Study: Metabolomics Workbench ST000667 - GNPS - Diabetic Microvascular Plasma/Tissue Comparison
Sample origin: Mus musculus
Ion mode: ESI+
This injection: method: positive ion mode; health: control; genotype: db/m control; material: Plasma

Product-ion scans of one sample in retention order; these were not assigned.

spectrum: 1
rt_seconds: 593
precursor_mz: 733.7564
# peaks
59.0626 : 19 / 123.1156 : 3 / 163.1555 : 1 / 348.2628 : 4 /
369.3527 : 17 / 369.3730 : 2 / 370.3560 : 3 / 663.5159 : 3 /
680.6348 : 9 / 715.7156 : 3 / 716.7241 : 9 / 733.7491 : 100
//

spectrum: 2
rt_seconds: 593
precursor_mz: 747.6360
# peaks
59.0620 : 13 / 687.6356 : 1 / 687.7022 : 1 / 730.7453 : 5 /
747.6417 : 100
//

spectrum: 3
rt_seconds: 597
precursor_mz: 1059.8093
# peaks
374.2104 : 2 / 974.7220 : 100 / 975.7311 : 2 / 977.7252 : 3 /
999.7145 : 4 / 1015.6957 : 2 / 1015.7361 : 3 / 1059.8051 : 51
//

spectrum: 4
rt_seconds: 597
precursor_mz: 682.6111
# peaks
133.1000 : 3 / 135.1176 : 2 / 147.1145 : 4 / 161.1313 : 3 /
175.1509 : 2 / 233.2305 : 4 / 257.2202 : 3 / 297.2348 : 3 /
367.3368 : 21 / 369.3513 : 100 / 385.3466 : 10 / 647.5591 : 5 /
665.4537 : 13 / 682.6085 : 33
//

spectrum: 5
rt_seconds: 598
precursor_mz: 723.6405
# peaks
59.0627 : 12 / 468.3406 : 1 / 529.5532 : 4 / 663.4752 : 1 /
688.6622 : 1 / 688.7437 : 1 / 705.7424 : 1 / 706.7048 : 6 /
723.6403 : 100
//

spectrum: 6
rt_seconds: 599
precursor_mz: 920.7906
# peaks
573.4850 : 82 / 574.4887 : 98 / 575.4944 : 100 / 598.4872 : 15 /
599.4963 : 29 / 600.5035 : 16 / 601.5110 : 19 / 622.4877 : 12 /
623.4987 : 56 / 625.5065 : 16 / 646.4866 : 12 / 647.4929 : 29 /
649.5124 : 47 / 903.7381 : 80
//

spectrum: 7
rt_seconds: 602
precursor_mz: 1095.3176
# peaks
59.0622 : 4 / 647.4902 : 3 / 899.7147 : 4 / 900.7108 : 56 /
901.7156 : 13 / 949.7173 : 65 / 999.7907 : 3 / 1029.8154 : 4 /
1029.8541 : 5 / 1059.8597 : 4 / 1059.9905 : 3 / 1076.8838 : 3 /
1076.9301 : 3 / 1095.3185 : 100
//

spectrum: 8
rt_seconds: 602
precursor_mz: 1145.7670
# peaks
116.9674 : 5 / 195.0366 : 61 / 268.9977 : 4 / 899.6977 : 5 /
900.7213 : 2 / 925.7238 : 3 / 950.7121 : 14 / 951.7319 : 66 /
975.7255 : 3 / 987.7345 : 4 / 999.7184 : 3 / 1001.7587 : 3 /
1050.6194 : 4 / 1145.7656 : 100
//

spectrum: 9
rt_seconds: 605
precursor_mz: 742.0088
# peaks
576.8363 : 2 / 577.8495 : 29 / 658.9358 : 1 / 659.9260 : 11 /
706.6880 : 1 / 706.7237 : 1 / 742.0103 : 100
//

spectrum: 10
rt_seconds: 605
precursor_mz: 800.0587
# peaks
59.0632 : 7 / 217.0175 : 45 / 218.0223 : 16 / 393.0310 : 3 /
411.0464 : 62 / 412.0508 : 52 / 577.8646 : 3 / 588.0574 : 3 /
605.0710 : 9 / 605.0961 : 4 / 606.0749 : 22 / 739.6440 : 3 /
741.9998 : 18 / 800.0671 : 100
//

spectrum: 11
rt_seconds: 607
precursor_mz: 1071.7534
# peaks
116.9687 : 5 / 195.0365 : 87 / 625.5203 : 15 / 647.4973 : 2 /
649.5202 : 7 / 697.5220 : 3 / 876.7142 : 5 / 877.7110 : 17 /
899.6882 : 2 / 913.7255 : 2 / 925.7358 : 4 / 926.7145 : 4 /
989.7424 : 3 / 1071.7567 : 100
//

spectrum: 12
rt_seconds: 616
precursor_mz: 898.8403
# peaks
339.2892 : 4 / 576.5045 : 6 / 577.5156 : 22 / 578.5219 : 52 /
579.5243 : 50 / 598.4877 : 10 / 599.5003 : 73 / 601.5172 : 100 /
603.5324 : 4 / 624.5031 : 14 / 625.5086 : 19 / 863.7432 : 5 /
881.7541 : 55 / 895.8810 : 3
//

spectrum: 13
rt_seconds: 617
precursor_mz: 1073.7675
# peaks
116.9684 : 4 / 195.0356 : 75 / 877.7343 : 4 / 878.7250 : 15 /
879.7292 : 67 / 903.7375 : 5 / 1073.7633 : 100
//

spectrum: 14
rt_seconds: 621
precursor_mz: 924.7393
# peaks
311.2369 : 6 / 312.2404 : 6 / 577.5167 : 44 / 578.5207 : 100 /
579.5234 : 87 / 601.5150 : 6 / 623.5024 : 6 / 624.5039 : 19 /
625.5092 : 26 / 627.5298 : 7 / 649.5157 : 6 / 650.5207 : 24 /
651.5234 : 31 / 907.7637 : 37
//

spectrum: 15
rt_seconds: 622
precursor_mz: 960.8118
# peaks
615.5302 : 14 / 627.5273 : 2 / 639.5343 : 4 / 647.4985 : 2 /
649.5070 : 2 / 671.5175 : 2 / 691.5146 : 2 / 878.7211 : 6 /
878.7482 : 2 / 925.7931 : 5 / 942.8429 : 2 / 943.7888 : 6 /
953.7549 : 14 / 960.8028 : 100
//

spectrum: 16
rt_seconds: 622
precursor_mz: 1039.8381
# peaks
59.0630 : 3 / 195.0347 : 2 / 374.2071 : 2 / 691.5115 : 2 /
927.7380 : 7 / 954.7595 : 41 / 957.7606 : 2 / 957.8015 : 2 /
979.6664 : 2 / 979.7078 : 4 / 986.7930 : 3 / 995.7390 : 3 /
1004.7717 : 3 / 1039.8373 : 100
//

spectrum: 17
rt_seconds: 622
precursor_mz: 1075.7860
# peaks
116.9664 : 4 / 195.0358 : 72 / 455.2253 : 4 / 797.7874 : 2 /
927.7339 : 9 / 954.7603 : 5 / 968.6411 : 3 / 998.7682 : 9 /
998.8090 : 4 / 1015.6003 : 2 / 1015.7461 : 4 / 1028.8441 : 13 /
1058.9216 : 3 / 1075.7856 : 100
//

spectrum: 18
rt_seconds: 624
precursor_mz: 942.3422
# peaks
59.0632 : 14 / 60.0670 : 1 / 195.0324 : 1 / 591.5345 : 1 /
592.5372 : 2 / 602.5106 : 1 / 603.5295 : 1 / 637.5073 : 2 /
923.9492 : 4 / 942.3333 : 100
//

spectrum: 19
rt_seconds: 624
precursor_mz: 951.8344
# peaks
339.2891 : 6 / 576.5063 : 6 / 602.5206 : 13 / 603.5295 : 20 /
604.5328 : 83 / 605.5386 : 100 / 606.5405 : 68 / 649.5131 : 10 /
650.5130 : 22 / 651.5225 : 45 / 652.5334 : 61 / 653.5450 : 10 /
654.5486 : 16 / 934.7859 : 69
//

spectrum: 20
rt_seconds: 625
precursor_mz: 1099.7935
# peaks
116.9676 : 3 / 195.0354 : 48 / 268.9973 : 6 / 904.7329 : 9 /
904.7645 : 3 / 905.7446 : 77 / 929.7252 : 5 / 929.7546 : 5 /
930.7406 : 4 / 1039.7123 : 3 / 1064.7571 : 3 / 1082.7177 : 4 /
1082.7654 : 6 / 1099.7820 : 100
//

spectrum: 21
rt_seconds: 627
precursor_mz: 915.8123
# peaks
59.0630 : 18 / 609.8620 : 7 / 610.8698 : 76 / 611.8766 : 92 /
612.8825 : 60 / 613.8873 : 22 / 614.8920 : 3 / 915.8060 : 100
//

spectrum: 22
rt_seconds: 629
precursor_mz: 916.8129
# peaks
59.0630 : 2 / 610.8725 : 9 / 611.8787 : 94 / 612.8849 : 100 /
613.8914 : 48 / 614.8938 : 5 / 916.8145 : 16
//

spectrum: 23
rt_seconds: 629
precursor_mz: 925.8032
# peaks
577.5182 : 6 / 578.5215 : 10 / 603.5326 : 7 / 604.5369 : 13 /
605.5475 : 4 / 606.5513 : 7 / 624.5044 : 4 / 625.5173 : 4 /
626.5208 : 8 / 628.5370 : 2 / 651.5336 : 2 / 652.5365 : 6 /
908.7755 : 10 / 925.8016 : 100
//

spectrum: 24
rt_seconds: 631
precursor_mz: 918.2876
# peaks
611.8990 : 3 / 612.8836 : 26 / 613.8885 : 100 / 614.8965 : 25 /
615.8965 : 2 / 915.3912 : 2
//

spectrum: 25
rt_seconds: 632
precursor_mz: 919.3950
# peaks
612.8856 : 7 / 613.8910 : 71 / 614.8942 : 100 / 615.8994 : 10
//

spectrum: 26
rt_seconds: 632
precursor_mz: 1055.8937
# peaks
421.1963 : 4 / 477.2655 : 7 / 533.3314 : 8 / 701.5458 : 2 /
757.6076 : 19 / 785.6059 : 95 / 1055.8889 : 100
//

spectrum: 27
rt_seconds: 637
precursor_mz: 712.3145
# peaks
383.4003 : 100 / 410.3983 : 69 / 437.4346 : 36
//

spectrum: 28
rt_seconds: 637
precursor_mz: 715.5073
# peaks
135.1171 : 2 / 147.1166 : 3 / 161.1320 : 4 / 243.2111 : 2 /
369.3519 : 93 / 370.3557 : 100 / 698.5955 : 3
//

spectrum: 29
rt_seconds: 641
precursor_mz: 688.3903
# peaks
161.1347 : 3 / 195.0375 : 2 / 273.2575 : 3 / 366.8781 : 6 /
369.3508 : 100 / 369.3756 : 3 / 494.0294 : 9 / 628.0611 : 6
//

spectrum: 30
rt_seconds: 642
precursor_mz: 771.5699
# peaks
147.1180 : 1 / 149.1352 : 1 / 161.1320 : 2 / 343.1946 : 48 /
361.2070 : 2 / 369.3513 : 12 / 403.2174 : 2 / 754.5123 : 1 /
771.5588 : 100
//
